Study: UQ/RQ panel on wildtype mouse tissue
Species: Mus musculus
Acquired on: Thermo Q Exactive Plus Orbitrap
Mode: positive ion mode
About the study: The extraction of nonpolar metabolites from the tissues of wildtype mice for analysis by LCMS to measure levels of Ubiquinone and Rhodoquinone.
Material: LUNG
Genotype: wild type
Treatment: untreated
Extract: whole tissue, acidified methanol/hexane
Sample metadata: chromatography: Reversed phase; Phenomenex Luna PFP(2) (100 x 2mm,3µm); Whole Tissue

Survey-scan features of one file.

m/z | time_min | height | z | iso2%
676.610 | 4.67 | 4.1e4 | 1 | -
800.585 | 4.67 | 3.5e4 | - | -
890.636 | 4.67 | 3.5e4 | - | -
807.550 | 4.67 | 3.4e4 | 1 | -
811.532 | 4.67 | 3.1e4 | - | -
906.522 | 4.67 | 3.1e4 | - | -
962.734 | 4.67 | 3.0e4 | 1 | -
983.655 | 4.67 | 2.9e4 | - | -
780.553 | 4.67 | 2.9e4 | - | -
853.596 | 4.67 | 2.8e4 | - | -
991.641 | 4.67 | 2.8e4 | - | -
640.358 | 4.67 | 2.8e4 | - | -
878.579 | 4.67 | 2.5e4 | - | -
802.487 | 4.67 | 2.5e4 | - | -
796.665 | 4.67 | 2.0e4 | - | -
680.724 | 4.68 | 5.3e4 | 1 | -
859.543 | 4.68 | 4.2e4 | - | -
662.443 | 4.68 | 4.0e4 | - | -
980.804 | 4.68 | 3.8e4 | - | -
789.518 | 4.68 | 3.5e4 | - | -
708.770 | 4.68 | 3.4e4 | - | -
840.549 | 4.68 | 2.8e4 | - | -
811.351 | 4.68 | 2.8e4 | - | -
862.646 | 4.69 | 4.8e4 | - | -
752.952 | 4.69 | 3.9e4 | - | -
810.356 | 4.69 | 3.3e4 | - | -
734.653 | 4.69 | 3.1e4 | 1 | -
960.722 | 4.69 | 2.7e4 | - | -
602.590 | 4.69 | 2.4e4 | - | -
831.486 | 4.69 | 2.3e4 | - | -
765.381 | 4.69 | 2.2e4 | - | -
964.716 | 4.69 | 2.2e4 | - | -
657.382 | 4.69 | 2.1e4 | - | -
794.688 | 4.70 | 5.5e4 | 1 | -
758.588 | 4.70 | 5.5e4 | - | -
850.647 | 4.70 | 4.3e4 | - | -
734.663 | 4.70 | 4.1e4 | - | -
706.489 | 4.70 | 3.8e4 | - | -
682.956 | 4.70 | 3.0e4 | - | -
810.562 | 4.70 | 3.0e4 | - | -
